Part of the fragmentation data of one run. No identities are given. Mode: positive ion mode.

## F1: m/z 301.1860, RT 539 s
{"peak_list": [[83.0866,8],[105.0349,10],[121.1072,12],[135.0814,27],[145.1007,10],[147.0821,29],[155.0865,23],[159.0824,25],[161.0952,18],[166.0505,7],[169.1066,7],[171.0853,9],[171.1200,7],[172.0867,10],[173.0966,100],[173.1105,15],[174.1040,10],[175.1038,7],[176.1220,8],[185.1006,26],[187.1114,13],[202.0487,6],[203.1463,50],[205.1331,14],[205.1574,13],[213.1274,19],[227.1437,16],[229.2108,7],[231.1399,86],[241.1629,10],[243.1746,31],[244.1786,9],[245.1542,19],[246.1667,6],[265.1913,6],[283.2029,35]]}

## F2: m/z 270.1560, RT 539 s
{"peak_list": [[77.0083,4],[81.0674,4],[88.9624,4],[95.0827,7],[95.0896,6],[100.9894,5],[121.1011,7],[135.1220,4],[156.0286,4],[185.1178,7],[188.1098,5],[198.0938,7],[199.1404,7],[199.1474,5],[200.1035,47],[200.1129,65],[201.0981,6],[201.1134,29],[208.1100,4],[210.1273,6],[212.1079,8],[214.1244,100],[215.1133,5],[215.1291,8],[226.1205,5],[226.1325,4],[226.1582,17],[227.1209,4],[227.1416,6],[228.1359,7],[228.1488,6],[240.1385,19],[241.1848,9],[252.1782,17],[253.1784,4],[254.1966,5]]}

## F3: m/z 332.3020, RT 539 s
{"peak_list": [[58.0659,4],[91.0548,85],[92.0590,5],[240.2694,100],[241.2729,9]]}

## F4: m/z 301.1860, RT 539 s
{"peak_list": [[83.0867,9],[121.0663,10],[135.0826,10],[145.0986,16],[147.0842,23],[155.0852,11],[159.0741,6],[159.0828,15],[161.0975,39],[169.1063,8],[171.0786,19],[173.0980,100],[175.1138,11],[187.1150,16],[187.1254,5],[189.1372,6],[199.1466,7],[201.1309,19],[203.1455,33],[204.1497,6],[213.1212,6],[215.1399,8],[225.1625,7],[227.1484,17],[229.1682,10],[231.1386,90],[232.1360,6],[241.1562,9],[243.1730,46],[244.1797,15],[245.1543,27],[246.1674,5],[255.2109,10],[265.2119,6],[283.1984,10],[283.2097,19]]}

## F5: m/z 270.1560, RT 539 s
{"peak_list": [[67.0547,4],[81.0701,3],[95.0830,4],[106.0731,3],[107.0829,4],[109.1007,7],[133.1089,3],[135.0135,3],[135.1233,4],[137.1366,3],[144.0827,8],[146.0701,9],[156.0911,4],[171.0984,4],[171.1084,6],[181.0990,4],[184.1189,4],[189.0238,3],[197.1009,3],[198.1225,4],[200.1050,39],[200.1133,32],[201.1057,5],[212.1167,3],[213.1544,4],[214.1244,100],[215.1253,17],[222.1221,3],[226.1628,4],[227.1582,3],[228.1382,18],[234.1495,3],[236.1451,3],[252.1823,19],[254.2023,3],[255.1190,9]]}

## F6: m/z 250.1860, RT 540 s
{"peak_list": [[81.0404,25],[91.0536,18],[93.0389,23],[95.0853,40],[98.0594,29],[100.0854,29],[107.0836,39],[108.0979,18],[109.1069,45],[121.0986,67],[128.1202,32],[130.0623,20],[135.1190,19],[145.1030,20],[149.1321,28],[149.9103,23],[153.1171,21],[163.1506,25],[164.1155,64],[168.0390,56],[181.0858,18],[191.1501,18],[192.1420,56],[193.1176,20],[206.1040,60],[207.0963,21],[208.1128,35],[221.1192,93],[221.1402,58],[222.1244,22],[222.1339,41],[234.1361,46],[235.1143,36],[235.1358,100],[236.1481,37],[250.1851,44]]}

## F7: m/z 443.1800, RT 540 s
{"peak_list": [[97.0700,31],[99.0873,44],[125.0714,36],[125.0932,40],[133.1011,41],[152.0578,29],[154.0928,30],[160.0964,100],[165.0881,30],[173.1267,29],[175.1029,29],[188.0877,97],[190.1749,44],[203.1068,31],[235.1387,27],[249.1620,30],[293.1898,34],[294.9390,43],[299.1719,36],[301.1455,40],[313.1419,76],[317.1993,49],[321.1824,51],[323.2099,49],[352.1563,36],[356.1648,30],[359.1492,30],[359.2145,53],[364.2960,37],[365.2730,47],[385.1614,37],[399.8817,29],[403.1484,29],[403.2029,51],[407.3071,31],[425.1806,34]]}

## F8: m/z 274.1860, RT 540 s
{"peak_list": [[88.0797,94],[88.0836,35],[93.0682,48],[105.0341,31],[107.0248,52],[114.9494,37],[117.9795,31],[119.0877,33],[131.0528,43],[131.0912,100],[135.1170,30],[138.0670,30],[144.0932,55],[145.0918,37],[145.1099,51],[149.0469,88],[159.1104,46],[164.0776,34],[164.9743,61],[169.1024,33],[187.1528,30],[201.1689,39],[204.0822,45],[204.1420,33],[207.1118,76],[212.2478,31],[213.1652,37],[215.1423,30],[226.8655,33],[230.1930,30],[232.1126,31],[234.0520,30],[247.1171,45],[256.1422,61],[256.2668,57],[257.2635,48]]}

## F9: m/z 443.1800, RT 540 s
{"peak_list": [[86.0479,23],[109.1003,31],[117.0658,23],[131.0980,46],[165.0928,21],[173.0647,38],[173.1369,52],[174.0639,26],[175.1080,21],[183.1216,23],[203.1137,37],[205.0846,34],[244.1802,22],[252.1832,24],[264.1917,25],[266.1541,24],[270.1700,100],[281.1359,22],[284.1460,25],[296.0235,32],[299.1960,21],[303.1741,27],[309.1883,37],[319.1492,22],[323.1666,24],[326.9742,25],[338.9961,22],[339.0184,23],[354.1977,33],[356.9470,29],[361.1294,26],[362.0916,23],[390.2617,30],[407.2650,53],[426.2859,38],[426.3436,28]]}

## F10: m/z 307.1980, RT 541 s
{"peak_list": [[93.0690,5],[98.9857,100],[98.9947,16],[105.0724,6],[107.0893,4],[108.1016,4],[119.0907,9],[123.1143,13],[151.0764,5],[163.0793,10],[165.0927,9],[165.0997,12],[168.0643,8],[173.1062,5],[173.1319,12],[176.0307,8],[185.1437,7],[205.1927,7],[219.1188,8],[219.1350,10],[221.1537,5],[223.1492,4],[231.0400,4],[233.0911,4],[245.1910,11],[253.2099,9],[256.1283,4],[265.1503,4],[266.1525,4],[266.1794,7],[271.2032,9],[272.2135,4],[276.0770,4],[289.2088,4],[289.2208,16],[290.1218,4]]}

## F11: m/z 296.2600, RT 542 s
{"peak_list": [[67.0576,36],[81.0654,35],[81.0718,32],[93.0711,100],[94.0392,33],[95.0864,28],[99.0828,32],[105.0736,33],[127.0220,32],[127.0816,56],[127.1123,27],[129.0874,29],[131.0829,26],[145.1006,28],[157.0992,27],[170.9326,71],[172.1092,26],[177.1606,27],[187.1511,32],[203.1839,47],[214.0999,37],[215.0590,27],[227.1117,51],[236.0772,26],[239.1709,38],[240.0496,26],[241.0690,32],[243.2274,47],[252.0749,27],[252.1754,33],[255.1708,26],[256.1729,26],[261.1678,46],[265.0283,38],[265.1113,80],[280.1259,35]]}

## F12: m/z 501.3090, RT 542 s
{"peak_list": [[123.1174,7],[165.1706,11],[167.9922,6],[173.1430,9],[197.1665,9],[199.0362,7],[203.1498,11],[206.0412,48],[206.0508,50],[228.1958,8],[261.0033,8],[279.1981,9],[296.2961,100],[297.2965,16],[299.2065,7],[338.1168,6],[341.3601,6],[342.1294,7],[361.2025,9],[363.3267,30],[363.3478,24],[364.3319,6],[367.1621,11],[374.2043,11],[379.1175,26],[379.1768,15],[385.2450,6],[390.1646,8],[396.0844,6],[425.0800,6],[437.2166,6],[438.2975,10],[445.1862,8],[450.7579,6],[459.2122,8],[473.2736,6]]}

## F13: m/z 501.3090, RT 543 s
{"peak_list": [[152.0060,5],[183.1107,2],[197.9259,3],[206.0457,100],[207.0513,13],[209.1308,3],[234.1647,8],[240.2456,3],[247.8799,3],[249.1135,2],[250.1375,2],[285.9549,3],[289.1501,3],[289.1606,4],[289.1917,3],[296.2965,79],[297.2948,5],[297.3058,6],[297.3209,3],[315.1331,4],[334.1498,3],[341.3380,6],[341.3484,3],[357.1352,4],[363.3199,5],[363.3381,8],[364.3355,10],[379.0925,5],[379.1095,15],[379.2644,4],[418.2245,3],[419.0898,7],[427.1616,3],[442.2455,3],[443.1912,5],[483.3015,3]]}

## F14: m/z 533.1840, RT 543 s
{"peak_list": [[107.9697,44],[155.0509,46],[174.0873,88],[189.0547,46],[200.9199,63],[207.1343,46],[211.1089,49],[219.1760,59],[273.1826,63],[293.1227,51],[296.3002,46],[335.2159,100],[344.0445,68],[347.2211,44],[357.1474,49],[367.1607,61],[381.7115,71],[391.1345,59],[411.0710,44],[435.0615,44],[451.1563,59],[452.0270,68],[461.2461,54],[472.2328,46],[485.3120,44],[492.3158,46],[493.0865,44],[493.2137,44],[493.2591,44],[497.1985,98],[497.3137,54],[515.2643,49],[516.2767,98]]}

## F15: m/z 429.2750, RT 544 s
{"peak_list": [[97.0643,21],[115.0099,12],[116.0836,18],[134.1058,13],[147.1255,29],[157.1022,13],[178.9655,12],[183.1418,17],[189.1738,16],[201.1683,12],[209.1305,14],[211.1692,19],[227.1404,16],[229.1587,95],[249.1758,13],[250.1668,26],[251.1784,13],[265.1795,17],[267.1757,61],[279.2102,38],[280.2117,20],[297.2209,74],[298.2240,19],[303.1472,12],[337.2203,12],[347.1581,18],[347.1700,12],[357.2736,13],[359.1779,13],[375.2725,22],[411.2925,100],[411.3126,35],[411.3267,14],[412.2863,13],[412.3048,26],[429.2691,15]]}

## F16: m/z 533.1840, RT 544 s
{"peak_list": [[98.9839,27],[115.0584,55],[121.0970,25],[137.0562,27],[179.0665,28],[229.1257,25],[230.0682,25],[241.2054,36],[255.1420,28],[256.3063,32],[257.0912,31],[290.1924,31],[292.8967,33],[301.0738,25],[317.2138,32],[331.1607,100],[335.1905,31],[341.1663,32],[345.1896,25],[349.1898,28],[363.1373,57],[383.2360,29],[393.2283,25],[421.1950,31],[431.2875,28],[444.3055,31],[445.7212,31],[446.0399,33],[448.2777,25],[452.1007,31],[453.2253,25],[492.2917,28],[493.2094,31],[506.3343,60],[515.2919,60],[525.7365,29]]}

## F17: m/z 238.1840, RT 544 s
{"peak_list": [[81.0709,45],[82.9982,26],[95.0521,24],[95.0859,100],[96.0884,30],[98.0927,25],[110.9806,47],[112.9571,23],[113.9447,34],[115.0521,28],[115.9640,23],[116.0584,27],[119.0865,24],[123.1212,31],[154.0630,43],[165.1258,20],[168.0088,33],[168.1782,22],[195.1014,23],[206.1137,20],[208.1092,48],[208.1182,60],[220.1241,20],[221.0919,31],[222.1189,41],[222.1290,52],[223.1022,56],[223.1335,20],[224.0989,45],[224.1214,28]]}

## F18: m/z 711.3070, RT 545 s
{"peak_list": [[80.9494,4],[182.0615,7],[245.1490,5],[275.0289,6],[279.1920,4],[318.9300,5],[367.1534,100],[368.1556,13],[368.1697,5],[373.1949,4],[375.1737,4],[385.1178,6],[407.1106,6],[440.1542,7],[443.1653,7],[445.0390,6],[492.2993,5],[494.3551,11],[497.0500,4],[512.3151,5],[518.2511,8],[520.3585,4],[525.2987,4],[530.2350,10],[556.2518,5],[575.9846,4],[628.9979,4],[631.9459,5],[676.2102,5],[676.2345,7],[697.8569,5]]}

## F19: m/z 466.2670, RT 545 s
{"peak_list": [[93.0762,13],[149.9496,9],[150.1273,5],[151.1071,5],[151.1473,6],[155.0134,6],[165.1603,6],[171.1249,12],[178.1728,6],[210.1151,6],[215.9124,6],[225.0940,6],[225.1317,5],[238.0687,12],[278.9895,6],[282.0807,8],[282.8887,5],[284.1365,5],[294.2788,13],[319.0401,6],[323.2503,5],[325.2728,100],[326.2733,13],[334.2424,6],[342.1425,6],[367.1543,18],[375.2503,6],[383.1435,5],[407.1481,7],[409.2136,6],[410.2263,6],[421.2506,8],[425.2199,5],[426.1301,5],[431.2683,5],[466.2659,10]]}

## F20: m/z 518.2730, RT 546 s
{"peak_list": [[197.1047,12],[221.0887,12],[238.1218,7],[254.1229,8],[264.8439,6],[271.1330,8],[284.2149,8],[287.1682,6],[289.1828,14],[290.1796,6],[298.1967,6],[303.1533,17],[317.1680,29],[318.1763,15],[322.2061,6],[324.1506,6],[331.1517,14],[331.1651,12],[345.2700,6],[349.2000,29],[349.2163,19],[354.8505,6],[359.2035,13],[363.1746,8],[363.1828,21],[364.1101,6],[364.1895,12],[367.2121,10],[377.1957,100],[378.1906,11],[381.2380,23],[382.2908,7],[401.2041,8],[469.2437,10],[477.2530,11],[477.3032,12]]}

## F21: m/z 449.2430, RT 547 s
{"peak_list": [[95.0804,49],[98.0587,32],[110.0604,30],[144.0748,41],[145.1066,30],[161.1003,78],[161.1269,30],[171.1143,32],[196.1597,56],[222.1179,29],[237.0688,70],[240.1294,84],[250.1135,29],[295.1685,29],[300.7104,40],[316.0541,38],[321.2239,100],[325.2177,32],[329.9857,52],[331.1513,37],[334.1637,41],[351.2484,41],[351.2678,30],[352.9829,51],[359.2762,37],[367.1367,33],[367.1558,38],[374.1335,30],[387.2829,32],[389.1696,37],[395.3010,35],[404.2631,35],[407.2732,33],[409.1672,38],[409.2065,38],[431.3057,33]]}

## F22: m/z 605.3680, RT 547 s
{"peak_list": [[151.0794,42],[162.0623,34],[165.1139,38],[233.1448,49],[236.1689,38],[255.1244,42],[275.1708,38],[287.1357,49],[287.1576,34],[315.1953,81],[339.2096,43],[343.1877,49],[399.7180,36],[418.1279,72],[451.2222,51],[454.2414,62],[468.1289,36],[472.0296,34],[478.2452,49],[519.0447,66],[531.2271,34],[531.3106,40],[540.2811,38],[551.3047,53],[561.2655,40],[566.1440,49],[571.8479,34],[587.1968,40],[587.3159,36],[588.3672,40],[589.1862,100]]}

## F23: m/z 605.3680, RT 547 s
{"peak_list": [[133.0901,46],[134.0920,58],[236.0988,42],[267.1686,36],[286.1241,42],[286.1612,38],[309.8705,38],[316.1609,44],[318.7699,56],[325.1583,100],[330.1307,36],[337.1326,38],[339.1475,48],[370.1483,56],[380.9761,40],[432.2114,74],[444.0121,44],[463.2415,38],[520.0391,50],[559.2067,44],[560.1271,36],[563.2643,42],[565.3521,60],[588.2245,48],[588.2880,38]]}

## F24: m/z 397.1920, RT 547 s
{"peak_list": [[97.0610,25],[113.0939,29],[119.0800,28],[172.0915,32],[173.0159,23],[177.1031,35],[179.1021,23],[181.1015,30],[182.0389,25],[189.1284,44],[216.8881,23],[228.1543,24],[231.0248,51],[235.1827,24],[251.1377,100],[257.1437,29],[267.1382,32],[271.1149,27],[279.1188,25],[291.1562,51],[293.1848,77],[297.1685,23],[299.1138,25],[310.1815,23],[356.1868,34],[357.1459,88],[357.1618,29],[357.1939,27],[357.2086,34],[357.2374,25],[358.0761,33],[361.2374,43],[379.2333,28],[380.0860,32]]}

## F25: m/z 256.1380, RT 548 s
{"peak_list": [[81.0684,8],[123.1121,6],[129.0616,9],[131.0511,8],[131.0812,6],[137.0365,14],[139.0071,10],[143.0918,17],[153.0361,9],[158.8702,10],[159.0494,9],[173.0564,16],[174.0611,10],[176.0461,47],[180.1003,13],[181.0707,9],[183.0658,9],[184.1148,19],[185.1183,12],[186.0927,14],[196.1209,16],[197.0286,8],[199.1447,17],[208.1220,19],[209.1220,8],[210.1284,12],[214.1207,14],[222.1242,12],[223.1395,11],[224.1524,10],[227.0723,12],[238.1630,100],[239.1599,13],[239.1687,44],[241.1007,12],[242.1065,13]]}

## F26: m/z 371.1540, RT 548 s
{"peak_list": [[96.0817,39],[119.0218,28],[133.0962,48],[139.0732,30],[145.1066,30],[147.1169,44],[156.0456,31],[162.1023,30],[163.1492,61],[166.1224,53],[173.1048,80],[173.1307,30],[191.1375,28],[191.1551,81],[199.0622,31],[210.1259,28],[215.1104,91],[219.1368,100],[229.1202,31],[229.8244,31],[235.1664,31],[245.1497,41],[246.1537,45],[247.1251,30],[249.0593,44],[254.8751,31],[272.7927,34],[289.1441,56],[297.1354,31],[310.2974,37],[311.3083,41],[329.0988,44],[330.2150,30],[331.1201,41],[344.2313,69],[353.1656,86]]}

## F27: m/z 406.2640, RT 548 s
{"peak_list": [[125.0977,34],[147.0850,56],[177.1289,26],[180.0197,27],[193.0251,30],[198.9670,29],[208.0746,53],[209.1614,34],[221.1182,36],[255.0515,29],[261.1628,66],[262.1158,40],[263.1382,85],[264.8817,27],[264.9867,40],[265.1437,26],[267.1524,40],[276.1943,36],[277.1444,27],[279.1305,33],[279.1829,37],[291.0190,43],[291.0962,29],[309.1828,33],[318.1250,46],[319.1589,27],[319.1700,49],[320.1528,26],[320.2138,26],[325.1536,86],[325.1637,100],[346.1975,27],[365.1786,29],[365.2052,59],[365.2540,29],[388.3071,34]]}

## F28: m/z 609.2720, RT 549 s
{"peak_list": [[86.0912,59],[111.0787,44],[155.1012,63],[178.9261,46],[210.0844,44],[248.1188,51],[249.1495,100],[305.1775,71],[310.1729,46],[325.0838,88],[335.2255,61],[339.9712,51],[344.2190,49],[347.2236,44],[353.1414,71],[357.1418,59],[378.1377,85],[378.1625,59],[380.2183,59],[396.1682,59],[413.3143,46],[424.2798,46],[435.3035,56],[437.2283,85],[474.2593,51],[483.2620,44],[501.2862,44],[509.7408,61],[531.7452,49],[534.2603,51],[536.2064,93],[551.8676,44],[569.2658,66],[585.3369,63],[593.3307,46],[604.7991,49]]}

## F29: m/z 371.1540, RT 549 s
{"peak_list": [[59.0572,24],[107.0883,33],[121.0682,81],[121.0970,20],[137.0287,25],[138.1382,21],[142.1593,20],[153.1056,22],[173.1249,43],[180.0244,24],[190.0576,20],[191.1476,60],[201.1246,36],[202.1208,28],[205.0905,34],[209.0911,21],[209.2036,42],[219.1408,100],[220.9382,27],[242.0827,21],[243.0635,20],[244.1531,44],[245.0722,23],[266.1845,21],[270.0789,21],[281.3414,31],[289.1795,21],[290.1796,43],[290.2820,26],[291.8204,30],[307.1500,24],[311.1385,27],[313.1369,27],[331.1673,21],[353.1761,48],[354.1755,25]]}

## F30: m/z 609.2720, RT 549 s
{"peak_list": [[164.9243,55],[175.0329,55],[210.0884,55],[229.0383,100],[263.1629,64],[342.1324,100],[379.6838,55],[380.1668,76],[415.9345,70],[431.3398,55],[469.3206,58],[483.0191,55],[487.9549,73],[487.9673,61],[507.4454,61],[517.3101,67],[545.2166,64],[549.2062,91],[593.1564,64]]}

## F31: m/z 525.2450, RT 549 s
{"peak_list": [[110.0318,5],[110.0366,12],[123.0413,5],[138.0637,6],[210.0859,100],[211.0922,6],[211.1045,1],[238.1150,3],[238.1264,4],[239.1243,3],[309.1339,23],[310.1329,3],[310.1418,1],[311.1476,14],[312.1428,2],[337.1813,2],[425.2132,3],[425.2325,2],[425.2467,1],[456.7156,1],[525.2496,13]]}

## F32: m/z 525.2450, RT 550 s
{"peak_list": [[110.0332,16],[110.0416,3],[123.0428,8],[138.0659,7],[210.0864,100],[211.0907,10],[237.1099,2],[238.1167,3],[239.1239,2],[309.1305,21],[310.1383,1],[311.1472,18],[312.1505,2],[425.2152,7],[426.2249,1]]}

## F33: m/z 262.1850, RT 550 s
{"peak_list": [[83.0914,30],[105.0698,24],[107.0843,26],[112.1181,68],[119.0541,94],[121.1029,30],[123.0436,33],[125.0491,44],[134.0564,70],[150.0902,30],[151.0684,30],[152.0714,31],[163.0115,66],[165.0540,26],[165.0671,28],[178.1251,25],[179.0939,24],[179.1140,54],[179.1216,26],[181.0875,51],[187.1477,25],[190.1771,100],[191.0828,34],[203.1645,24],[206.0892,24],[207.0855,28],[207.1177,61],[218.1579,38],[220.1125,56],[221.0433,31],[221.1203,27],[227.1796,30],[232.1096,48],[246.1175,25],[247.1340,91],[260.2101,55]]}

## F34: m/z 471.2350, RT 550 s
{"peak_list": [[107.0889,8],[175.1515,29],[187.1168,7],[197.1343,6],[202.1353,6],[221.1187,10],[231.9934,10],[235.1354,13],[241.1644,16],[245.1143,9],[248.1973,8],[257.1364,8],[259.1720,18],[273.1828,6],[287.1590,40],[287.1740,9],[291.1963,28],[291.2309,6],[301.1710,12],[316.8824,11],[319.1947,100],[320.1872,9],[320.2002,16],[329.1729,7],[333.2035,6],[345.1876,7],[347.1842,23],[347.1953,35],[356.0806,8],[370.1255,7],[379.2023,7],[380.2228,12],[422.2237,8],[430.3033,16],[431.2405,6],[437.7095,12]]}

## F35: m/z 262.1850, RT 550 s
{"peak_list": [[56.9680,28],[88.0388,27],[91.0597,25],[95.0864,20],[98.1077,23],[106.0066,21],[106.0798,35],[112.0721,19],[115.0565,23],[121.0637,35],[121.1003,30],[121.1071,36],[145.0940,24],[147.1216,52],[152.1097,19],[164.1090,19],[171.0900,37],[176.0782,42],[178.1245,23],[181.0576,39],[189.1668,50],[191.0851,33],[207.0057,22],[209.0862,19],[220.1149,100],[220.1278,26],[221.1237,22],[232.1115,33],[232.2187,38],[233.1001,45],[235.1461,29],[242.0734,20],[246.1306,36],[246.1956,22],[248.1318,31],[248.1457,23]]}

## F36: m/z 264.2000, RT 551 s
{"peak_list": [[55.0581,23],[91.0553,31],[97.0648,24],[119.0689,27],[121.0965,22],[123.1162,34],[124.0739,22],[135.1144,44],[137.9647,26],[140.1181,77],[152.1466,22],[161.0987,32],[162.0389,23],[173.0581,23],[177.9818,22],[178.0265,38],[180.1451,38],[182.0499,26],[190.1726,27],[191.1781,41],[191.1999,73],[221.1299,59],[223.0999,23],[232.1021,53],[234.1306,75],[235.0849,40],[235.1397,58],[236.1203,26],[247.1518,26],[248.1457,28],[249.1501,63],[250.0758,44],[250.1100,24],[250.1556,86],[262.2217,46],[262.2311,100]]}

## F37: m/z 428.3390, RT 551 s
{"peak_list": [[83.0889,9],[85.0433,5],[97.1063,5],[102.0941,6],[105.0321,4],[108.0902,4],[123.1091,4],[136.0505,5],[137.1371,6],[140.9799,4],[161.0946,4],[178.9689,5],[211.1404,4],[213.0918,5],[217.0974,6],[218.2010,5],[233.0924,8],[242.0774,4],[247.0817,5],[250.1784,6],[251.1828,5],[261.1261,5],[262.1789,4],[263.1012,5],[272.0818,5],[303.2742,5],[309.2786,100],[310.2773,13],[310.2900,19],[323.2504,4],[328.2058,4],[337.1478,5],[388.1791,5],[389.1621,7],[393.2690,4],[411.2259,5]]}

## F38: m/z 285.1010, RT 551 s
{"peak_list": [[82.0731,7],[95.0185,10],[104.0357,6],[105.0509,7],[109.1014,8],[133.1025,11],[139.0129,8],[155.0280,5],[160.9081,19],[161.0562,9],[161.0647,19],[163.1459,6],[177.0603,5],[192.0929,6],[201.8053,5],[202.0564,7],[211.0493,7],[211.0618,6],[212.0661,14],[214.1591,9],[225.0773,45],[226.0739,11],[226.0905,19],[239.0832,64],[239.0948,31],[240.0913,28],[243.1255,23],[251.1699,5],[253.1007,32],[254.1022,5],[254.1176,10],[264.2319,11],[267.1915,7],[268.1135,7],[268.1341,100],[269.1416,9]]}

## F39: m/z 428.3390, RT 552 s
{"peak_list": [[85.0406,5],[97.1016,3],[105.0403,9],[107.0547,3],[109.0721,5],[133.0976,3],[134.0596,4],[135.1236,3],[137.0962,4],[159.1122,3],[163.0857,4],[167.0863,3],[170.1120,4],[172.1263,4],[175.0588,3],[217.1700,3],[219.1367,5],[221.1273,4],[223.1209,4],[244.1781,3],[271.1104,4],[291.1422,8],[295.1669,3],[306.2089,3],[309.1477,11],[309.1668,5],[309.2808,100],[310.2846,23],[328.1147,3],[329.1952,3],[335.2429,7],[342.1545,3],[365.1888,6],[398.1885,3],[411.2974,6],[428.3393,5]]}

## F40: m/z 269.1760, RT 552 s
{"peak_list": [[81.0728,9],[93.0684,12],[95.0855,29],[95.0912,25],[100.9867,6],[109.0983,11],[116.9290,9],[119.0520,6],[129.9606,11],[135.0142,8],[135.1138,7],[142.0700,8],[151.0602,22],[159.0537,7],[167.0840,10],[178.0865,13],[185.1281,8],[186.0925,8],[194.1143,7],[200.1193,24],[208.1232,7],[210.1264,24],[210.1443,26],[214.1209,10],[214.1364,8],[219.2071,11],[223.1396,12],[227.1279,10],[228.1411,13],[236.1407,10],[237.0375,7],[237.1346,8],[239.0636,6],[252.1736,100],[252.1853,25],[254.1121,9]]}

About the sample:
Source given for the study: cover crops
Preparation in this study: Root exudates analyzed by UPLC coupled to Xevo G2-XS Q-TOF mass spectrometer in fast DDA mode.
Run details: material: root exudate
Data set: CoverCrop RootExudates LCMS/MS DDA
